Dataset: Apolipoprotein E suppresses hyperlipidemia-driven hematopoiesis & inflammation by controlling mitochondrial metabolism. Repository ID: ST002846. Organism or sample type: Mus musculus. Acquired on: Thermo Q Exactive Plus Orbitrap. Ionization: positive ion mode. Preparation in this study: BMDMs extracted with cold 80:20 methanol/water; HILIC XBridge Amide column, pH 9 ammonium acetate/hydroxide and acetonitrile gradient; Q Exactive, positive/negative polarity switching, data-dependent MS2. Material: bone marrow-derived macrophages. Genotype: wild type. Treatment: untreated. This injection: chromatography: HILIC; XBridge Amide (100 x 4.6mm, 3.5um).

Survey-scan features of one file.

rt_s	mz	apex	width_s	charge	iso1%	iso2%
8	238.228	9.1e5	14	1	13	-
8	185.165	4.2e5	16	-	-	-
13	84.057	1.1e5	7	-	-	-
15	165.051	1.3e6	9	-	-	-
23	84.057	1.1e5	9	-	-	-
37	84.057	1.2e5	16	-	-	-
42	90.055	1.1e6	36	-	-	-
44	136.940	1.5e6	36	-	-	-
44	165.051	1.3e6	28	-	-	-
44	120.966	1.3e6	17	-	-	-
49	84.057	1.2e5	16	-	-	-
60	84.057	1.1e5	15	-	-	-
61	165.051	1.4e6	28	-	-	-
61	120.966	1.3e6	22	-	-	-
61	304.061	7.0e4	141	-	-	-
67	136.940	1.5e6	19	-	-	-
67	123.055	5.6e5	98	-	-	-
84	90.055	1.1e6	38	-	-	-
96	90.055	1.1e6	35	-	-	-
98	440.358	5.7e4	26	-	-	-
99	165.051	1.3e6	31	-	-	-
101	118.086	1.1e6	101	-	-	-
103	84.057	1.1e5	54	-	-	-
108	101.071	1.2e6	31	-	-	-
111	136.940	1.6e6	31	-	-	-
115	229.141	6.1e4	140	-	-	-
115	347.335	6.1e4	43	-	-	-
122	374.362	6.8e4	45	-	-	-
123	274.274	1.0e5	14	-	-	-
123	246.784	6.9e4	136	-	-	-
127	194.079	8.7e4	117	-	-	-
136	331.061	1.6e5	107	-	-	-
136	210.053	1.5e5	116	-	-	-
136	81.047	6.1e4	31	-	-	-
137	84.057	1.2e5	9	-	-	-
137	282.980	7.6e4	117	-	-	-
137	315.087	6.5e4	72	-	-	-
139	165.051	1.7e6	17	-	-	-
139	230.248	1.1e5	7	-	-	-
139	274.238	6.6e4	10	-	-	-
139	244.787	6.4e4	131	-	-	-
141	281.090	4.7e5	128	1	12	9
141	409.183	1.4e5	9	-	-	-
141	453.209	9.9e4	9	-	-	-
141	388.254	9.0e4	9	-	-	-
141	432.280	7.0e4	7	-	-	-
141	497.235	7.0e4	7	-	-	-
141	393.209	6.8e4	9	-	-	-
142	136.940	1.6e6	41	-	-	-
142	120.966	1.4e6	95	1	2	-
142	222.055	9.8e5	46	1	9	-
142	146.019	3.8e5	164	-	-	-
142	305.157	1.7e5	14	-	-	-
142	365.157	1.5e5	10	-	-	-
142	321.131	1.3e5	12	-	-	-
142	349.183	9.9e4	10	-	-	-
142	344.227	9.8e4	10	-	-	-
142	381.168	7.3e4	41	-	-	-
142	260.160	6.6e4	136	-	-	-
142	241.118	6.6e4	14	-	-	-
144	277.105	1.5e5	17	-	-	-
144	265.116	1.2e5	76	-	-	-
144	278.955	1.1e5	26	-	-	-
144	300.201	9.1e4	17	-	-	-
144	262.978	9.1e4	28	-	-	-
144	256.175	7.9e4	21	-	-	-
144	294.929	6.2e4	26	-	-	-
144	247.004	6.2e4	24	-	-	-
146	206.077	5.6e5	46	-	-	-
146	261.131	2.3e5	16	1	13	-
146	402.097	7.6e4	138	-	-	-
146	239.977	6.4e4	76	-	-	-
146	186.828	5.8e4	140	-	-	-
148	101.071	1.1e6	40	-	-	-
148	224.088	1.3e5	34	-	-	-
148	240.065	6.1e4	41	-	-	-
148	202.994	6.0e4	78	-	-	-
149	90.055	1.1e6	39	-	-	-
149	217.105	2.8e5	21	1	7	-
149	233.078	1.2e5	19	-	-	-
155	83.063	1.1e5	22	-	-	-
158	122.081	1.2e6	45	-	-	-
160	534.998	1.1e5	10	-	-	-
161	508.318	1.0e5	10	1	35	-
161	491.292	6.7e4	10	-	-	-
165	84.057	1.3e5	27	-	-	-
165	83.063	1.1e5	13	-	-	-
165	513.253	9.0e4	7	-	-	-
165	240.028	6.4e4	95	-	-	-
166	891.353	3.0e5	7	-	-	-
166	475.297	2.8e5	10	1	33	-
166	98.486	2.4e5	5	-	-	-
166	658.326	1.5e5	8	-	-	-
168	721.506	1.6e6	10	1	51	14
168	701.408	3.1e5	10	1	41	-
170	695.357	1.3e6	12	1	41	-
170	98.488	7.5e5	7	-	-	-
170	850.249	7.5e5	10	1	70	52
170	758.220	5.8e5	10	1	74	39
170	98.487	4.6e5	10	-	-	-
170	98.600	3.8e5	8	-	-	-
170	458.315	3.4e5	8	-	-	-
170	832.239	2.8e5	10	1	75	54
170	659.287	2.3e5	10	-	-	-
170	98.598	2.2e5	8	-	-	-
171	702.213	1.5e6	10	1	59	42
171	675.260	1.1e6	10	1	38	-
171	776.231	9.9e5	8	-	-	-
171	777.232	8.6e5	8	1	61	33
171	540.160	7.0e5	8	1	23	-
171	867.514	4.8e5	10	1	64	-
171	98.506	4.4e5	7	-	-	-
171	684.202	4.1e5	8	1	55	34
171	75.608	3.8e5	8	-	-	-
171	575.489	3.3e5	8	-	-	-
171	871.545	3.3e5	7	-	-	-
171	876.574	3.2e5	7	1	51	-
171	498.805	2.4e5	7	-	-	-
171	503.888	2.1e5	5	-	-	-
171	541.191	1.9e5	5	-	-	-
171	75.607	1.7e5	7	-	-	-
171	650.125	1.7e5	7	-	-	-
171	483.982	1.6e5	5	-	-	-
171	96.596	1.4e5	7	-	-	-
171	700.313	1.2e5	7	-	-	-
171	651.121	1.2e5	7	-	-	-
171	96.594	1.0e5	7	-	-	-
173	387.290	1.3e6	13	1	31	-
173	72.814	8.6e5	8	-	-	-
173	406.234	8.0e5	11	1	29	-
173	429.240	6.3e5	7	-	-	-
173	858.527	5.4e5	8	1	57	-
173	851.520	5.0e5	10	1	81	-
173	869.529	4.9e5	11	1	55	-
173	849.505	4.8e5	10	1	55	-
173	419.316	4.7e5	11	-	-	-
173	547.459	4.2e5	10	-	-	-
173	389.306	4.2e5	10	-	-	-
173	72.813	4.1e5	7	-	-	-
173	444.299	4.0e5	10	-	-	-
173	98.282	3.9e5	7	-	-	-
173	641.444	3.6e5	7	-	-	-
173	371.101	3.5e5	7	-	-	-
173	539.299	3.5e5	7	-	-	-
173	490.345	3.4e5	7	-	-	-
173	825.505	3.2e5	7	-	-	-
173	669.332	3.2e5	7	-	-	-
173	827.519	2.7e5	10	-	-	-
173	852.571	2.3e5	7	-	-	-
173	98.280	2.3e5	7	-	-	-
173	504.389	2.2e5	7	-	-	-
173	531.408	2.2e5	8	-	-	-
173	834.524	2.0e5	8	-	-	-
173	575.105	2.0e5	5	-	-	-
173	878.587	1.9e5	7	-	-	-
173	484.437	1.9e5	7	-	-	-
173	98.393	1.9e5	7	-	-	-
173	583.879	1.8e5	5	-	-	-
173	462.147	1.7e5	7	-	-	-
173	668.311	1.7e5	5	-	-	-
173	370.368	1.7e5	7	-	-	-
173	163.581	1.6e5	7	-	-	-
173	498.452	1.6e5	8	-	-	-
175	450.321	1.4e6	10	1	22	-
175	420.332	1.3e6	10	-	-	-
175	361.274	1.1e6	11	1	24	-
175	72.701	1.1e6	7	-	-	-
175	686.357	9.9e5	8	1	43	-
175	565.302	9.4e5	8	1	52	-
175	638.337	7.7e5	7	-	-	-
175	443.220	4.9e5	7	-	-	-
175	506.254	4.8e5	8	-	-	-
175	621.310	4.6e5	8	-	-	-
175	537.536	4.1e5	8	-	-	-
175	591.365	3.9e5	8	-	-	-
175	458.384	3.9e5	7	-	-	-
175	546.367	3.9e5	7	-	-	-
175	429.373	3.9e5	13	-	-	-
175	345.185	3.8e5	15	-	-	-
175	541.393	3.8e5	8	-	-	-
175	389.254	3.0e5	7	-	-	-
175	433.295	2.8e5	7	-	-	-
175	412.378	2.5e5	8	-	-	-
175	823.546	2.4e5	8	-	-	-
175	844.516	2.2e5	7	-	-	-
175	223.064	2.1e5	8	-	-	-
175	488.395	2.1e5	7	-	-	-
175	413.267	2.0e5	7	-	-	-
176	356.316	1.7e6	10	1	18	-
176	670.327	1.3e6	10	1	35	-
176	402.322	1.1e6	11	1	22	-
176	405.263	1.1e6	15	1	22	-
176	812.543	9.9e5	11	1	61	-
176	452.337	8.2e5	10	-	-	-
176	607.360	8.0e5	8	-	-	-
176	370.331	6.7e5	15	-	-	-
176	480.158	6.6e5	8	1	37	-
176	394.261	6.3e5	13	-	-	-
176	183.174	6.2e5	16	-	-	-
176	488.325	5.9e5	11	-	-	-
